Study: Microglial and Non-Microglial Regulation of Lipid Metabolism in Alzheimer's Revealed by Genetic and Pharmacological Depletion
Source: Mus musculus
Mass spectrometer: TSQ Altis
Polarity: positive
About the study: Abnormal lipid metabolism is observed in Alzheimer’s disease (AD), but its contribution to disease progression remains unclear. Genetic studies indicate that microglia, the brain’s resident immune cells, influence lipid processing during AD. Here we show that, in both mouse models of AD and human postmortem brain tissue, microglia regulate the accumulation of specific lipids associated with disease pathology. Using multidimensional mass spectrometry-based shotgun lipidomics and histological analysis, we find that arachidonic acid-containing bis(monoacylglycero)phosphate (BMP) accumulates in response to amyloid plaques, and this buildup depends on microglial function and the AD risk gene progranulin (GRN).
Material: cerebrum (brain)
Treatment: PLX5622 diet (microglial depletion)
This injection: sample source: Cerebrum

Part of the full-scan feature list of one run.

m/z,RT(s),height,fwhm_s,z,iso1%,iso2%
637.1,348,2.9e5,9,-,-,-
827.8,349,3.7e5,9,-,-,-
645.6,349,3.6e5,32,-,-,-
746.5,349,1.5e6,20,-,-,-
601.8,349,4.2e5,9,-,-,-
912.5,349,3.2e5,39,-,-,-
916.8,349,3.1e5,22,-,-,-
909.5,349,2.6e5,28,-,-,-
609.2,350,3.1e5,31,-,-,-
902.0,350,2.9e5,8,-,-,-
938.9,350,2.8e5,24,-,-,-
630.7,350,2.7e5,5,-,-,-
604.2,350,2.7e5,18,-,-,-
931.9,350,2.6e5,53,-,-,-
910.6,351,2.9e5,58,-,-,-
650.6,351,2.5e5,15,-,-,-
905.6,352,3.1e5,338,1,92,-
605.7,352,2.7e5,14,-,-,-
985.5,352,2.6e5,28,-,-,-
689.4,353,4.1e5,68,-,-,-
943.7,353,3.1e5,31,-,-,-
962.2,353,2.8e5,6,-,-,-
938.1,353,2.7e5,22,-,-,-
896.6,353,4.3e5,17,-,-,-
716.4,353,3.7e5,14,-,-,-
877.3,353,2.6e5,6,-,-,-
895.7,355,3.0e5,7,-,-,-
924.7,355,2.8e5,32,-,-,-
913.1,356,3.0e5,12,-,-,-
920.8,356,2.6e5,11,-,-,-
751.6,357,7.4e5,34,-,-,-
825.1,357,4.3e5,11,-,-,-
902.8,357,2.8e5,25,-,-,-
667.1,357,2.7e5,11,-,-,-
979.8,357,2.6e5,14,-,-,-
915.5,357,2.6e5,8,-,-,-
686.4,357,2.5e5,20,-,-,-
727.9,358,3.8e5,18,1,72,-
893.6,358,3.0e5,44,-,-,-
635.0,358,2.8e5,18,-,-,-
613.2,358,2.6e5,18,-,-,-
637.1,358,3.3e5,7,1,66,-
929.9,358,2.8e5,7,-,-,-
940.5,359,3.0e5,43,-,-,-
888.8,359,3.0e5,18,-,-,-
997.9,359,2.6e5,6,-,-,-
688.2,360,3.7e5,25,-,-,-
895.4,360,3.3e5,38,1,87,-
907.7,360,3.1e5,30,-,-,-
932.5,360,2.9e5,13,-,-,-
921.4,360,2.7e5,18,-,-,-
879.3,360,2.7e5,6,-,-,-
639.0,360,2.5e5,38,-,-,-
914.0,361,5.0e5,9,-,-,-
687.5,361,4.3e5,40,-,-,-
601.7,361,3.9e5,8,-,-,-
688.5,361,3.7e5,54,-,-,-
633.6,361,3.0e5,24,-,-,-
970.5,362,2.9e5,37,-,-,-
903.6,362,2.9e5,52,-,-,-
671.4,362,2.6e5,28,-,-,-
687.2,362,4.1e5,40,-,-,-
892.8,362,3.2e5,22,-,-,-
962.0,362,2.8e5,7,-,-,-
909.7,362,2.7e5,14,-,-,-
947.0,362,2.6e5,5,-,-,-
751.2,363,5.9e5,4,-,-,-
721.0,363,3.5e5,5,-,-,-
869.8,363,3.4e5,10,-,-,-
922.5,363,2.8e5,44,-,-,-
649.7,363,2.6e5,7,-,-,-
956.6,363,2.6e5,6,-,-,-
897.6,364,4.2e5,31,-,-,-
929.5,364,3.2e5,190,-,-,-
880.2,364,3.1e5,10,-,-,-
609.3,365,3.4e5,27,-,-,-
600.9,365,3.3e5,7,-,-,-
613.5,365,3.1e5,17,1,46,-
917.5,365,2.6e5,34,-,-,-
719.3,366,3.4e5,6,-,-,-
885.2,366,2.8e5,9,-,-,-
979.5,366,2.7e5,32,-,-,-
668.1,366,2.6e5,20,-,-,-
746.5,366,1.4e6,18,-,-,-
750.8,366,9.3e5,7,-,-,-
823.0,366,6.8e5,6,-,-,-
730.3,366,5.8e5,5,-,-,-
721.5,366,4.1e5,77,-,-,-
620.8,366,2.8e5,9,-,-,-
714.6,366,2.7e5,47,-,-,-
971.6,366,2.6e5,30,-,-,-
731.3,367,7.0e5,18,-,-,-
923.3,367,2.6e5,12,-,-,-
691.1,368,3.8e5,19,-,-,-
988.5,368,2.9e5,71,-,-,-
916.4,368,2.8e5,6,-,-,-
972.7,368,2.7e5,38,-,-,-
641.7,368,2.6e5,28,-,-,-
727.9,369,3.2e5,6,-,-,-
678.3,369,2.9e5,51,-,-,-
873.3,369,2.8e5,18,-,-,-
964.3,369,2.6e5,18,-,-,-
629.6,370,4.0e5,24,-,-,-
934.6,370,2.9e5,40,1,94,-
942.4,370,2.9e5,38,-,-,-
661.1,370,2.8e5,30,-,-,-
745.5,370,5.8e5,32,-,-,-
896.5,370,4.1e5,51,-,-,-
868.6,370,4.1e5,38,-,-,-
895.0,370,2.7e5,11,-,-,-
919.7,370,2.7e5,26,-,-,-
939.9,370,2.6e5,20,-,-,-
717.7,371,3.9e5,26,-,-,-
956.6,371,2.8e5,41,-,-,-
616.4,371,2.7e5,31,-,-,-
976.6,371,2.6e5,23,-,-,-
931.5,371,2.6e5,55,-,-,-
704.7,373,4.4e5,13,-,-,-
925.6,373,3.0e5,30,-,-,-
929.9,373,2.6e5,14,-,-,-
749.0,374,9.8e5,9,-,-,-
731.6,374,7.3e5,394,-,-,-
744.9,374,3.7e5,11,-,-,-
655.7,374,2.7e5,12,-,-,-
647.0,374,2.5e5,6,-,-,-
844.3,374,3.9e5,6,-,-,-
881.5,374,3.2e5,34,-,-,-
613.5,374,3.0e5,22,-,-,-
956.3,374,2.9e5,16,-,-,-
970.2,374,2.8e5,42,-,-,-
961.2,374,2.7e5,14,-,-,-
689.9,374,2.7e5,18,-,-,-
605.3,375,3.1e5,45,-,-,-
938.7,375,3.0e5,34,-,-,-
969.6,375,2.6e5,46,-,-,-
717.2,376,4.0e5,28,-,-,-
920.8,376,2.8e5,30,-,-,-
750.9,377,4.2e5,6,-,-,-
604.5,377,3.2e5,379,-,-,-
937.6,377,2.8e5,40,-,-,-
660.0,377,2.6e5,40,-,-,-
730.6,378,7.8e5,257,-,-,-
870.9,378,3.1e5,6,-,-,-
934.2,378,2.8e5,10,-,-,-
988.8,378,2.7e5,22,-,-,-
986.7,378,2.7e5,193,1,99,-
975.3,378,2.6e5,35,-,-,-
856.6,378,5.4e5,47,-,-,-
888.5,378,3.6e5,14,-,-,-
946.6,378,3.0e5,59,-,-,-
890.3,378,2.9e5,18,-,-,-
688.7,379,3.9e5,15,-,-,-
936.0,379,2.8e5,30,1,69,-
981.7,379,2.7e5,51,-,-,-
826.6,380,6.1e5,419,-,-,-
629.3,380,3.8e5,10,-,-,-
946.9,380,3.2e5,34,-,-,-
906.2,380,3.0e5,13,-,-,-
978.7,380,2.7e5,13,-,-,-
601.1,381,3.5e5,5,-,-,-
926.6,381,2.8e5,51,-,-,-
891.1,381,2.7e5,14,-,-,-
667.4,382,3.9e5,28,-,-,-
691.0,382,3.7e5,19,-,-,-
733.1,382,3.6e5,5,-,-,-
945.6,382,2.7e5,190,-,-,-
903.0,382,2.6e5,6,-,-,-
751.6,382,7.1e5,161,-,-,-
943.7,382,2.7e5,10,-,-,-
930.2,382,2.7e5,13,-,-,-
944.7,382,2.7e5,224,-,-,-
940.9,382,2.7e5,34,-,-,-
633.0,382,2.7e5,7,-,-,-
902.6,383,3.3e5,398,-,-,-
907.5,383,2.8e5,173,-,-,-
633.8,384,3.2e5,8,-,-,-
887.1,384,2.6e5,16,-,-,-
885.6,385,3.4e5,7,-,-,-
688.1,385,3.2e5,7,-,-,-
875.5,385,3.0e5,60,-,-,-
627.2,385,2.9e5,7,-,-,-
943.5,385,2.8e5,15,-,-,-
873.6,385,2.8e5,18,-,-,-
686.2,385,2.6e5,38,-,-,-
823.1,386,7.2e5,8,-,-,-
912.6,386,2.9e5,10,-,-,-
946.1,386,2.6e5,5,-,-,-
687.9,386,4.3e5,22,-,-,-
877.6,386,3.4e5,358,-,-,-
953.7,386,2.8e5,199,-,-,-
746.5,387,1.5e6,194,-,-,-
886.6,387,3.4e5,370,-,-,-
686.6,387,3.2e5,37,-,-,-
867.2,387,2.8e5,10,-,-,-
632.3,387,2.8e5,8,-,-,-
990.6,387,2.7e5,176,1,96,-
710.5,388,1.2e6,37,-,-,-
718.6,388,4.0e5,24,-,-,-
908.6,388,3.1e5,334,-,-,-
869.2,388,3.0e5,20,-,-,-
947.7,388,2.8e5,13,-,-,-
685.4,388,2.8e5,160,-,-,-
924.4,388,2.8e5,34,-,-,-
968.5,388,2.8e5,9,-,-,-
950.8,388,2.5e5,37,-,-,-
899.6,389,5.9e5,256,-,-,-
906.6,389,3.2e5,34,-,-,-
601.8,389,3.2e5,14,-,-,-
662.5,389,2.9e5,67,-,-,-
928.6,389,2.9e5,27,-,-,-
619.5,389,2.8e5,22,-,-,-
974.4,389,2.6e5,14,-,-,-
927.6,389,2.6e5,22,-,-,-
677.1,390,3.5e5,12,-,-,-
720.7,390,2.9e5,9,-,-,-
918.4,390,2.6e5,24,-,-,-
690.4,390,2.9e5,34,-,-,-
948.5,390,2.6e5,181,-,-,-
750.7,391,8.8e5,5,-,-,-
689.4,391,3.6e5,19,-,-,-
932.1,391,2.8e5,32,-,-,-
925.1,391,2.7e5,13,-,-,-
635.0,391,2.7e5,28,-,-,-
978.3,391,2.6e5,8,-,-,-
950.3,391,2.5e5,26,-,-,-
732.0,392,5.2e5,15,-,-,-
857.6,392,4.3e5,172,-,-,-
897.0,392,4.1e5,11,-,-,-
613.3,392,3.0e5,5,-,-,-
647.0,392,2.8e5,8,-,-,-
643.6,392,2.7e5,24,-,-,-
971.2,392,2.6e5,26,1,96,-
913.7,393,6.3e5,72,-,-,-
629.4,393,4.3e5,13,-,-,-
827.1,393,4.3e5,6,-,-,-
729.6,393,4.0e5,23,-,-,-
637.1,393,3.4e5,16,-,-,-
891.6,393,3.0e5,209,-,-,-
910.5,393,2.8e5,22,-,-,-
963.5,393,2.6e5,18,1,91,-
912.9,394,3.0e5,16,-,-,-
661.2,394,2.9e5,18,-,-,-
887.0,394,2.8e5,14,-,-,-
637.3,395,4.0e5,179,-,-,-
877.2,395,3.2e5,10,-,-,-
706.6,395,3.2e5,51,-,-,-
719.1,395,3.1e5,16,-,-,-
972.6,395,2.8e5,147,-,-,-
888.2,396,2.8e5,26,-,-,-
892.1,396,2.8e5,8,1,69,-
993.8,397,2.8e5,23,-,-,-
955.6,397,2.6e5,17,-,-,-
748.9,398,6.7e5,9,-,-,-
898.3,398,3.9e5,18,-,-,-
721.0,398,3.1e5,8,-,-,-
939.5,398,2.9e5,15,-,-,-
912.3,398,2.9e5,21,-,-,-
949.6,398,2.8e5,14,-,-,-
881.6,398,2.7e5,18,-,-,-
750.9,398,6.6e5,11,-,-,-
882.7,398,3.6e5,34,-,-,-
865.4,398,3.5e5,14,-,-,-
602.2,398,3.2e5,16,-,-,-
609.4,398,3.0e5,37,-,-,-
927.5,398,2.9e5,159,-,-,-
999.3,398,2.7e5,14,-,-,-
991.1,398,2.6e5,17,1,89,-
631.5,399,4.6e5,17,-,-,-
717.5,399,4.3e5,330,-,-,-
887.6,399,3.1e5,197,-,-,-
919.6,399,2.7e5,159,-,-,-
973.8,399,2.7e5,66,-,-,-
911.2,400,2.7e5,16,-,-,-
872.0,400,2.7e5,13,-,-,-
922.6,401,3.3e5,174,-,-,-
903.6,401,3.2e5,32,-,-,-
897.6,402,4.4e5,185,-,-,-
997.8,402,2.8e5,10,-,-,-
916.4,402,2.8e5,14,-,-,-
869.9,402,3.4e5,7,-,-,-
936.6,402,2.8e5,183,-,-,-
648.5,402,2.8e5,156,-,-,-
942.5,402,2.7e5,22,-,-,-
676.3,403,5.7e5,347,-,-,-
911.6,403,3.2e5,173,-,-,-
890.1,403,2.7e5,3,-,-,-
634.6,403,2.7e5,161,-,-,-
601.6,405,3.4e5,6,-,-,-
665.6,405,2.6e5,149,-,-,-
873.8,406,3.0e5,148,-,-,-
882.3,406,3.0e5,6,-,-,-
974.6,406,2.7e5,145,-,-,-
716.5,406,3.8e5,212,-,-,-
890.6,406,3.0e5,56,-,-,-
898.2,407,3.3e5,12,-,-,-
943.7,407,3.0e5,11,-,-,-
636.8,407,2.9e5,8,-,-,-
941.5,407,2.8e5,13,-,-,-
687.5,408,4.8e5,12,-,-,-
714.2,408,3.2e5,6,-,-,-
968.5,408,3.0e5,158,-,-,-
945.9,408,2.8e5,145,-,-,-
966.7,408,2.7e5,167,-,-,-
635.4,409,3.0e5,138,-,-,-
958.7,409,2.6e5,6,-,-,-
826.2,410,5.7e5,8,-,-,-
880.1,410,2.9e5,9,-,-,-
639.1,410,2.9e5,135,-,-,-
663.4,410,2.9e5,191,-,-,-
706.4,410,2.9e5,147,-,-,-
986.5,410,2.6e5,5,-,-,-
627.6,410,2.7e5,8,-,-,-
915.1,411,3.8e5,3,-,-,-
657.5,411,3.2e5,172,-,-,-
667.6,411,2.9e5,6,-,-,-
627.3,411,2.9e5,153,-,-,-
678.3,412,2.7e5,186,-,-,-
990.1,412,2.7e5,165,-,-,-
961.6,412,2.6e5,21,-,-,-
860.1,413,3.6e5,6,-,-,-
712.0,413,3.5e5,8,-,-,-
690.0,413,3.3e5,5,-,-,-
883.7,413,3.1e5,16,-,-,-
884.9,414,3.3e5,11,-,-,-
621.2,414,4.5e5,10,-,-,-
874.3,414,3.0e5,6,-,-,-
895.6,414,2.8e5,146,-,-,-
905.4,414,2.7e5,168,-,-,-
976.6,414,2.7e5,165,1,85,-
980.9,414,2.6e5,139,-,-,-
660.5,414,2.6e5,158,-,-,-
688.3,415,3.7e5,171,-,-,-
603.1,415,3.4e5,160,-,-,-
691.1,415,3.2e5,138,-,-,-
706.6,415,3.0e5,153,-,-,-
617.4,415,3.0e5,175,-,-,-
921.7,415,2.8e5,10,-,-,-
716.2,415,2.8e5,132,-,-,-
996.7,415,2.7e5,81,-,-,-
971.7,415,2.7e5,157,-,-,-
965.5,415,2.6e5,140,-,-,-
707.3,416,4.6e5,131,-,-,-
729.1,416,3.5e5,134,-,-,-
880.1,416,3.1e5,126,1,79,-
618.7,416,2.9e5,9,-,-,-
718.4,417,3.9e5,156,-,-,-
908.5,417,3.1e5,170,-,-,-
933.2,417,2.7e5,131,-,-,-
998.7,417,2.6e5,166,-,-,-
912.6,418,3.3e5,158,-,-,-
946.6,418,3.3e5,186,-,-,-
916.8,418,3.1e5,162,-,-,-
943.7,418,2.7e5,143,-,-,-
645.8,418,2.7e5,10,-,-,-
950.6,418,2.6e5,167,1,81,-
613.9,418,2.5e5,137,-,-,-
609.1,418,3.0e5,135,-,-,-
867.4,418,2.8e5,7,1,70,-
934.6,418,2.7e5,136,-,-,-
645.4,419,4.1e5,392,-,-,-
689.3,419,3.9e5,168,1,71,-
633.3,419,3.2e5,130,-,-,-
920.5,419,2.8e5,180,-,-,-
720.1,419,2.6e5,128,-,-,-
751.2,420,5.9e5,126,-,-,-
731.2,420,5.8e5,126,-,-,-
918.7,420,3.1e5,162,-,-,-
745.5,541,4.7e5,155,-,-,-
441.2,543,3.3e5,60,-,-,-
989.5,543,2.5e5,165,-,-,-
532.3,544,4.9e5,199,-,-,-
914.0,544,4.4e5,127,-,-,-
357.1,544,3.5e5,60,-,-,-
901.6,544,3.3e5,172,-,-,-
969.5,544,2.8e5,136,-,-,-
558.5,544,2.8e5,14,-,-,-
487.2,545,3.5e5,59,-,-,-
878.2,545,3.3e5,132,-,-,-
954.5,545,3.2e5,137,-,-,-
895.1,545,3.2e5,160,-,-,-
942.8,545,3.1e5,171,-,-,-
619.2,545,3.0e5,161,-,-,-
889.5,545,2.9e5,153,-,-,-
863.8,545,2.8e5,137,-,-,-
464.2,545,2.7e5,60,-,-,-
928.7,545,2.7e5,156,-,-,-
419.2,547,4.4e5,60,-,-,-
477.2,547,4.3e5,60,-,-,-
565.3,547,3.5e5,10,-,-,-
605.3,547,3.2e5,338,-,-,-
883.4,547,3.0e5,144,-,-,-
893.6,547,2.9e5,175,-,-,-
597.0,547,2.9e5,10,-,-,-
618.2,547,2.7e5,143,-,-,-
467.2,548,3.9e5,60,-,-,-
411.2,548,3.7e5,60,-,-,-
719.0,548,2.8e5,134,-,-,-
422.2,549,5.4e5,60,-,-,-
403.2,549,3.8e5,60,-,-,-
888.6,549,3.7e5,361,-,-,-
